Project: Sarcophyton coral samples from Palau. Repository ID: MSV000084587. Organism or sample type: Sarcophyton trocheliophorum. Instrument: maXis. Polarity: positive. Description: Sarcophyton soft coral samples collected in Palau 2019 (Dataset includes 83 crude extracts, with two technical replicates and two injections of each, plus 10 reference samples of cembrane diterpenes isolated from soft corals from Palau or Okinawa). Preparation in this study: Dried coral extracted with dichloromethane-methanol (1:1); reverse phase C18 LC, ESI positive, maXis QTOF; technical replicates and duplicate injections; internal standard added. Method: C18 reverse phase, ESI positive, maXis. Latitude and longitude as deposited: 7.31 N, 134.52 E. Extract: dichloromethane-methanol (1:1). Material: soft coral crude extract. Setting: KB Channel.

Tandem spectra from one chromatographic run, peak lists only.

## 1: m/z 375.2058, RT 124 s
["84.9950","27" "133.0737","6" "135.0893","6" "159.0949","4" "163.0493","5" "177.1431","8" "195.1554","5" "243.9254","4" "297.1955","14" "299.1517","8" "301.1642","7" "315.1429","43" "316.1476","10" "317.1624","43" "318.1617","6" "331.1791","5" "333.1938","9" "355.1763","6" "357.1963","17" "359.1964","4" "373.1899","58" "375.2049","100"]

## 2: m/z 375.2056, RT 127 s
["105.0406","7" "133.0747","8" "157.0782","5" "164.0572","7" "173.1147","5" "177.0715","6" "191.0850","8" "233.0975","5" "299.1517","10" "315.1442","12" "316.1495","6" "316.1943","6" "317.1616","39" "318.1701","7" "329.1616","7" "333.1958","6" "343.1765","12" "358.1948","6" "359.1988","5" "373.1879","37" "373.2336","6" "375.2054","100"]

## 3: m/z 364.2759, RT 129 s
["91.0224","4" "93.0370","26" "95.0538","40" "96.0576","4" "105.0398","11" "107.0562","12" "109.0345","5" "109.0720","4" "111.0508","4" "119.0573","10" "121.0734","10" "123.0524","100" "123.0889","11" "124.0561","8" "133.0750","24" "135.0884","5" "145.0746","6" "147.0911","11" "149.0721","6" "151.0872","21" "159.0926","6" "161.1076","4"]

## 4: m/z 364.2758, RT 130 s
["81.0372","6" "93.0381","20" "95.0533","44" "105.0399","15" "107.0553","14" "109.0334","8" "109.0717","9" "119.0571","13" "121.0728","13" "123.0526","100" "123.0893","12" "124.0554","9" "125.0689","4" "131.0571","6" "133.0749","24" "145.0757","5" "147.0931","8" "149.0714","6" "151.0866","21" "161.1080","7" "205.1391","5" "362.2244","6"]

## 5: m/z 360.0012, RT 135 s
["81.0346","17" "93.0397","26" "109.0312","19" "123.0545","25" "131.0558","21" "143.0588","27" "145.0743","16" "147.0925","20" "151.0872","31" "159.0946","24" "161.0743","20" "173.1095","19" "175.1248","27" "233.0946","29" "255.1944","37" "301.1642","67" "303.1418","20" "319.1840","18" "335.1393","19" "341.1959","53" "357.1928","86" "358.1965","100"]

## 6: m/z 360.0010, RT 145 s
["81.0352","31" "91.0233","22" "95.0539","23" "107.0568","37" "119.0579","38" "123.0525","35" "131.0580","25" "143.0639","24" "145.0745","50" "155.0622","32" "157.0763","48" "160.0962","29" "163.0889","22" "201.1076","29" "213.1456","23" "301.1637","100" "301.2029","41" "302.2350","24" "341.1920","47" "357.1906","89" "358.1951","74" "358.2613","35"]

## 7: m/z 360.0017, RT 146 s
["95.0530","21" "105.0403","23" "109.0730","23" "133.0759","20" "143.0613","30" "147.0574","18" "157.0767","31" "159.0929","46" "161.0724","19" "173.1114","21" "191.0822","20" "211.1263","30" "215.1245","27" "227.1650","23" "241.1395","19" "301.1639","69" "302.1619","19" "302.2328","23" "341.1917","25" "357.1927","100" "358.2007","46" "358.2735","19"]

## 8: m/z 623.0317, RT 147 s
["289.9305","5" "331.9441","8" "351.9508","6" "353.9468","4" "393.9637","20" "413.9703","13" "415.9667","11" "455.9826","16" "457.9786","5" "475.9893","18" "477.9855","32" "540.0042","84" "541.0062","9" "558.0153","28" "623.0322","100"]

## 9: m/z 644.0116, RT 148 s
["291.1409","6" "297.1394","7" "309.2100","6" "325.2048","10" "326.2071","7" "327.1813","6" "327.2195","100" "328.2222","18" "329.1648","7" "329.1943","9" "339.1820","28" "340.1972","8" "341.1979","26" "343.2101","10" "369.1544","10" "372.8902","7" "554.7931","6" "582.0148","6" "602.0218","35" "603.0141","6" "622.0380","6" "644.0087","35"]

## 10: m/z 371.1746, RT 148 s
["100.9396","4" "123.0544","3" "133.0764","4" "145.0768","4" "161.0728","3" "173.1109","4" "247.9203","5" "270.9623","4" "276.9681","4" "313.9276","3" "315.1467","8" "325.1302","100" "326.1330","16" "327.1374","4" "339.1452","9" "353.1584","4" "355.1801","3" "355.9492","3" "369.1949","10" "371.1734","19"]

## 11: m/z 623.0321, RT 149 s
["289.9300","4" "290.9142","4" "329.9466","4" "331.9431","9" "351.9510","6" "353.9466","4" "373.9575","4" "393.9629","17" "413.9707","10" "415.9661","10" "455.9815","16" "457.9790","5" "475.9897","17" "477.9842","33" "540.0038","80" "541.0077","9" "558.0145","28" "559.0183","4" "623.0314","100"]

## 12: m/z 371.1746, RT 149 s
["289.9309","4" "315.1462","11" "325.1297","100" "326.1331","14" "327.1323","4" "337.1637","3" "339.1434","8" "353.1617","5" "369.1599","7" "369.2003","4" "371.1741","12"]

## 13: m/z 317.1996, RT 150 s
["81.0366","33" "93.0370","43" "105.0398","86" "107.0557","99" "119.0569","100" "121.0734","61" "129.0415","33" "131.0586","44" "133.0742","76" "143.0586","36" "145.0771","92" "147.0918","40" "149.0710","56" "157.0775","67" "159.0926","57" "161.0718","57" "163.0893","38" "171.0940","44" "173.1121","36" "175.0890","35" "185.1108","35" "201.1079","33"]

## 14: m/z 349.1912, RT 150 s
["105.0395","70" "119.0565","60" "121.0360","62" "133.0747","46" "143.0594","93" "145.0763","93" "149.0355","48" "155.0618","45" "157.0775","100" "159.0933","63" "161.0715","50" "169.0790","70" "171.0946","88" "173.0732","51" "181.0793","52" "183.0939","76" "195.0966","63" "196.1039","49" "197.1117","45" "199.0920","48" "209.1136","67" "211.1307","70"]

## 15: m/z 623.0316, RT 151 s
["289.9304","5" "331.9439","10" "351.9511","7" "353.9475","4" "393.9638","18" "413.9706","10" "415.9659","12" "455.9828","15" "457.9793","5" "475.9889","17" "477.9854","32" "540.0040","83" "541.0073","10" "558.0146","26" "623.0318","100"]

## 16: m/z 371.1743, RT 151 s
["58.9246","4" "100.9389","6" "105.0414","6" "120.9482","8" "121.0717","5" "133.0763","5" "145.0379","4" "157.0756","4" "203.0840","5" "247.9182","4" "257.0963","5" "297.9741","10" "315.1479","4" "325.1292","100" "326.1313","21" "337.1705","4" "339.1491","18" "341.1680","4" "353.1575","5" "369.1530","5" "369.1877","4" "371.1737","22"]

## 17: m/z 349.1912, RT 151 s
["93.0369","45" "105.0395","71" "107.0550","58" "119.0568","47" "121.0363","52" "131.0582","78" "133.0744","58" "135.0535","52" "143.0581","42" "145.0752","82" "152.1190","71" "155.0622","59" "157.0780","100" "159.0928","60" "169.0786","51" "171.0943","79" "172.0649","39" "173.0739","43" "183.0930","53" "195.0967","62" "209.1136","40" "211.1292","49"]

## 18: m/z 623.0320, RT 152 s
["269.9221","4" "287.9336","4" "289.9306","6" "331.9435","10" "351.9502","7" "353.9455","4" "393.9637","17" "413.9722","11" "415.9653","11" "455.9827","16" "457.9790","6" "475.9902","18" "477.9850","32" "478.9841","4" "540.0042","85" "541.0053","10" "558.0151","28" "623.0317","100"]

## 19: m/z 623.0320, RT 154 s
["269.9221","4" "289.9303","6" "290.9164","4" "291.9261","4" "329.9467","4" "331.9426","9" "351.9503","6" "353.9460","4" "393.9634","19" "413.9705","11" "415.9664","11" "455.9821","15" "457.9789","5" "475.9900","17" "477.9854","32" "540.0043","81" "541.0060","9" "558.0146","27" "623.0319","100"]

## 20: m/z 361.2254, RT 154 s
["81.0355","2" "93.0397","2" "105.0405","2" "121.0718","2" "130.0453","2" "131.0575","3" "133.0728","4" "143.0607","3" "145.0754","3" "148.0613","2" "151.0861","2" "157.0766","3" "159.0932","4" "169.0761","2" "195.0959","2" "211.1304","2" "302.2323","3" "315.1814","2" "341.1927","3" "342.1954","2" "359.2096","33" "361.2256","100"]

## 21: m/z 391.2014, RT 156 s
["121.0723","4" "133.0777","4" "135.0946","4" "149.0705","4" "163.0507","4" "171.0955","5" "203.0854","4" "219.0813","11" "275.1477","6" "285.1330","5" "299.1504","4" "303.1449","100" "304.1460","20" "315.1432","4" "317.1594","7" "331.1389","6" "359.2092","4" "373.1936","5" "375.2054","6" "389.1869","9" "389.2238","7" "391.1996","27"]

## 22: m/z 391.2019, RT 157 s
["139.0465","8" "145.0740","5" "149.0728","5" "165.0658","5" "170.0867","4" "173.1098","3" "205.0669","4" "219.0818","9" "233.0990","4" "245.0979","3" "275.1451","4" "285.1302","14" "303.1458","100" "304.1468","13" "315.1425","4" "317.1627","11" "359.2115","7" "373.1883","10" "375.2034","5" "389.1903","11" "389.2147","12" "391.2017","24"]

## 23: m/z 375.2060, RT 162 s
["93.0378","5" "133.0752","11" "145.0771","6" "149.0354","6" "149.0698","6" "175.0890","5" "192.0567","6" "197.1115","5" "205.0638","6" "231.1180","5" "233.0983","8" "299.1482","6" "301.1649","6" "315.1467","6" "317.1602","21" "327.1485","19" "333.1972","6" "341.1620","8" "357.1937","10" "359.2067","7" "373.1906","75" "375.2061","100"]

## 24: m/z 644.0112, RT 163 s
["317.1688","8" "325.0648","5" "325.2006","46" "326.2095","11" "327.2183","100" "328.2249","23" "338.9047","5" "339.1832","27" "341.1961","25" "342.2018","6" "343.2148","60" "344.2164","18" "359.2003","5" "455.9839","7" "482.0963","6" "602.0175","22" "603.0111","4" "604.0273","4" "644.0094","29"]

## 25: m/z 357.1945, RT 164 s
["91.0197","7" "107.0548","9" "119.0538","4" "121.0749","6" "131.0570","6" "133.0751","7" "145.0744","6" "147.0542","6" "157.0769","7" "159.0932","5" "171.0988","5" "173.1081","9" "186.1128","5" "187.0927","5" "191.0806","5" "254.0533","5" "298.2024","5" "299.1444","6" "341.1681","9" "355.1761","13" "355.2130","22" "357.1941","100"]

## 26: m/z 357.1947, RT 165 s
["105.0384","5" "107.0565","8" "131.0576","7" "133.0724","7" "143.0617","7" "145.0770","7" "157.0784","8" "159.0935","6" "167.0651","4" "185.1114","7" "191.0816","6" "214.9341","5" "240.9669","5" "241.1408","4" "247.1154","5" "315.1899","5" "327.1741","7" "339.1874","5" "341.1985","9" "355.1807","26" "355.2119","26" "357.1947","100"]

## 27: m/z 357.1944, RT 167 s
["83.0146","4" "91.0215","5" "93.0393","6" "119.0566","8" "131.0569","8" "133.0749","4" "145.0767","7" "150.9829","4" "151.0877","5" "159.0955","4" "173.0728","5" "203.1228","4" "215.1205","5" "241.1807","4" "283.1606","4" "291.1190","4" "299.2035","4" "339.1874","10" "341.1993","6" "355.1774","19" "355.2125","30" "357.1943","100"]

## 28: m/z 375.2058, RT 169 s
["91.0194","7" "105.0400","5" "121.0737","4" "131.0631","5" "133.0748","4" "155.0562","5" "161.0714","6" "171.0932","8" "177.0664","5" "219.0816","5" "231.1182","9" "260.1247","5" "301.1664","7" "315.1418","6" "317.1644","10" "333.1920","5" "355.1793","5" "356.2507","6" "357.2000","5" "359.2066","9" "373.1892","100" "375.2042","88"]

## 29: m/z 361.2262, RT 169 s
["93.0380","4" "105.0397","5" "107.0549","9" "121.0733","7" "131.0612","5" "133.0739","6" "135.0519","4" "145.0741","5" "147.0927","4" "149.0322","3" "159.0929","4" "160.0647","4" "161.1096","4" "169.0786","3" "171.0970","3" "173.1108","3" "175.0895","4" "191.0851","3" "341.1977","6" "359.1702","5" "359.2109","30" "361.2256","100"]

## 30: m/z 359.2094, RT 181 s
["81.0365","4" "93.0379","3" "95.0543","4" "105.0398","3" "117.0407","3" "119.0562","5" "121.0742","3" "131.0574","4" "133.0729","7" "135.0523","3" "145.0763","5" "157.0778","5" "159.0949","6" "171.0967","6" "185.1081","3" "194.0843","3" "201.1100","3" "204.8746","3" "283.1536","8" "341.1976","6" "357.1949","60" "359.2092","100"]
